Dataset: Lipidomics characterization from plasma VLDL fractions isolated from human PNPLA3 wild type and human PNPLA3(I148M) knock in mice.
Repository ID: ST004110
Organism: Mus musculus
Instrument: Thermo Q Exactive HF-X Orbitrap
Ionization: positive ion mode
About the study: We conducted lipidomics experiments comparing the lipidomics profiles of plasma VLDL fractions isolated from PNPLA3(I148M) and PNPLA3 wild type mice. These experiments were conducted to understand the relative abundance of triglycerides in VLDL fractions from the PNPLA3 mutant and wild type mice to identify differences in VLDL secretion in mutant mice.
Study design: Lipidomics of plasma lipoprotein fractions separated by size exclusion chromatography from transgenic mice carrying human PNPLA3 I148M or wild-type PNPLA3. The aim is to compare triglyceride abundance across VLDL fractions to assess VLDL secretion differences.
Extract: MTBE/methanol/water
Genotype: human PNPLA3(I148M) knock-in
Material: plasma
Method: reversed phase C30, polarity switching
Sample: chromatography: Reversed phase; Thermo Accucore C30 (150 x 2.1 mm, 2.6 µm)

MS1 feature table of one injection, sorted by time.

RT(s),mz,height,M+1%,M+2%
218,439.342,1.9e5,-,-
219,637.306,2.8e5,36,-
219,352.285,1.6e5,-,-
222,417.298,2.9e5,23,-
235,455.277,1.2e5,-,-
244,256.087,1.9e5,-,-
252,300.290,1.7e5,-,-
252,407.256,1.5e5,-,-
252,425.267,1.3e5,-,-
253,312.362,5.1e5,19,-
253,554.177,2.9e5,49,-
253,299.258,1.6e5,-,-
253,447.249,1.5e5,-,-
255,256.263,1.2e5,-,-
260,368.425,1.3e5,-,-
261,371.101,1.8e5,33,-
267,314.342,2.6e5,24,-
273,673.530,1.8e5,-,-
274,716.552,3.6e5,-,-
283,650.440,3.9e5,39,-
285,270.315,1.7e5,-,-
295,524.372,4.8e5,30,-
299,388.394,2.1e5,25,-
300,303.289,1.1e5,-,-
301,325.271,4.3e5,20,-
306,391.342,1.2e5,-,-
325,383.444,3.3e5,-,-
335,209.154,3.6e5,-,-
335,208.170,1.3e5,-,-
336,474.391,3.9e5,27,-
337,430.364,3.4e5,25,-
337,431.385,2.7e5,28,-
350,598.489,1.3e5,-,-
350,608.474,1.2e5,-,-
353,554.463,1.8e5,-,-
356,564.447,1.6e5,-,-
359,629.196,2.0e5,-,-
359,510.437,1.7e5,-,-
361,520.421,1.4e5,-,-
365,628.195,3.6e5,-,-
366,466.411,1.7e5,-,-
366,334.331,1.5e5,-,-
366,630.194,1.4e5,-,-
367,317.305,2.1e5,-,-
367,476.395,1.3e5,-,-
374,422.384,1.7e5,-,-
379,276.269,1.7e5,-,-
379,378.358,1.2e5,-,-
380,328.321,1.4e5,-,-
392,223.070,1.9e5,-,-
394,496.386,1.2e5,-,-
395,541.451,2.7e5,-,-
395,298.310,1.3e5,-,-
395,408.332,1.3e5,-,-
397,557.446,2.5e5,-,-
398,339.373,1.3e5,-,-
398,398.363,1.2e5,-,-
399,644.495,5.1e5,-,-
400,409.372,1.3e5,-,-
401,678.471,2.2e5,-,-
401,717.556,1.4e5,-,-
403,717.613,1.9e5,-,-
403,368.425,1.2e5,-,-
403,339.139,1.2e5,-,-
405,497.424,2.6e5,-,-
405,820.600,1.4e5,-,-
405,688.521,3.9e5,-,-
405,384.347,3.1e5,-,-
406,336.326,2.3e5,-,-
406,747.566,2.0e5,-,-
407,659.514,3.4e5,-,-
407,645.498,1.9e5,-,-
407,453.398,1.9e5,-,-
408,790.590,2.7e5,52,-
408,629.503,2.4e5,-,-
408,760.579,2.2e5,-,-
408,776.573,1.8e5,-,-
408,689.525,1.5e5,-,-
409,454.293,5.3e5,26,-
409,571.462,4.6e5,-,-
409,479.348,3.4e5,39,-
409,436.342,3.0e5,32,-
409,803.545,2.3e5,43,-
409,435.322,1.9e5,-,-
409,529.325,1.7e5,-,-
409,448.338,1.3e5,-,-
409,337.234,1.2e5,-,-
410,429.240,2.5e5,-,-
410,279.158,1.9e5,-,-
411,364.342,2.7e5,-,-
413,672.526,5.1e5,-,-
413,746.563,4.9e5,-,-
414,420.368,1.8e5,-,-
416,388.342,4.4e5,-,-
416,452.358,1.4e5,-,-
416,407.334,1.3e5,-,-
417,369.298,1.5e5,-,-
417,207.085,1.1e5,-,-
420,834.616,1.6e5,-,-
420,281.122,1.3e5,-,-
420,271.227,2.1e5,-,-
420,381.340,1.4e5,-,-
422,312.326,1.5e5,-,-
427,680.639,1.5e5,-,-
428,408.368,4.6e5,-,-
428,760.666,2.6e5,-,-
428,720.653,1.3e5,-,-
430,487.361,1.3e5,-,-
430,786.686,1.3e5,-,-
431,683.609,4.1e5,-,-
432,666.602,1.7e5,-,-
432,226.130,1.2e5,-,-
433,746.676,4.8e5,-,-
433,722.589,3.6e5,-,-
433,211.169,1.2e5,-,-
433,392.374,1.2e5,-,-
436,716.630,1.8e5,-,-
436,804.605,1.3e5,-,-
438,290.284,2.9e5,-,-
438,684.613,2.2e5,-,-
438,701.548,1.1e5,-,-
438,787.668,1.1e5,-,-
439,700.608,5.1e5,-,-
439,739.574,4.0e5,54,-
439,207.085,1.2e5,-,-
440,747.683,2.7e5,-,-
440,353.303,1.4e5,-,-
440,726.691,1.4e5,-,-
440,364.305,1.2e5,-,-
441,759.674,1.9e5,-,-
442,679.636,3.2e5,-,-
442,665.597,3.0e5,-,-
442,762.693,1.2e5,-,-
443,702.214,5.0e5,67,48
443,725.688,3.2e5,-,-
443,769.715,1.8e5,-,-
443,875.757,1.7e5,-,-
443,705.639,5.1e5,-,-
443,707.170,1.6e5,-,-
449,256.087,1.5e5,-,-
449,224.012,1.3e5,-,-
449,455.377,1.1e5,-,-
453,437.361,1.9e5,-,-
456,406.329,3.9e5,-,-
457,684.660,1.7e5,-,-
457,478.411,1.5e5,-,-
457,875.756,1.5e5,61,-
458,726.692,1.4e5,-,-
459,470.421,2.5e5,30,-
460,761.693,2.3e5,-,-
465,492.403,2.2e5,-,-
465,739.704,1.2e5,-,-
468,443.183,1.5e5,-,-
468,368.425,1.5e5,-,-
473,339.345,4.1e5,-,-
481,361.327,1.1e5,-,-
490,859.607,1.2e5,-,-
491,482.324,3.5e5,34,-
491,256.154,1.2e5,-,-
492,507.380,1.4e5,-,-
493,778.633,1.2e5,-,-
495,312.326,4.1e5,-,-
495,309.167,1.2e5,-,-
499,207.085,1.3e5,-,-
500,729.651,5.3e5,56,-
500,423.345,2.1e5,-,-
500,304.300,1.7e5,-,-
503,223.070,3.0e5,-,-
504,751.634,2.9e5,54,-
504,277.069,1.7e5,-,-
504,225.065,1.3e5,-,-
506,731.661,1.6e5,55,-
506,709.682,1.6e5,-,-
512,338.217,1.2e5,-,-
512,360.324,4.4e5,-,-
512,492.403,1.2e5,-,-
512,675.677,1.2e5,-,-
515,776.233,3.9e5,78,61
528,755.561,1.2e5,-,-
539,256.087,1.6e5,-,-
547,404.332,1.4e5,-,-
567,318.315,1.7e5,-,-
570,512.504,1.9e5,-,-
575,626.216,1.2e5,-,-
577,340.358,1.7e5,-,-
579,466.535,5.3e5,37,-
579,786.633,2.7e5,47,-
580,322.253,1.2e5,-,-
581,447.345,1.6e5,-,-
589,339.214,1.2e5,-,-
590,850.252,2.8e5,83,78
606,786.633,3.2e5,45,-
607,830.555,1.4e5,-,-
611,746.660,2.1e5,-,-
611,210.160,1.4e5,-,-
611,216.146,1.2e5,-,-
612,695.549,1.2e5,-,-
614,302.234,1.3e5,-,-
615,674.620,3.7e5,56,-
616,681.583,2.0e5,-,-
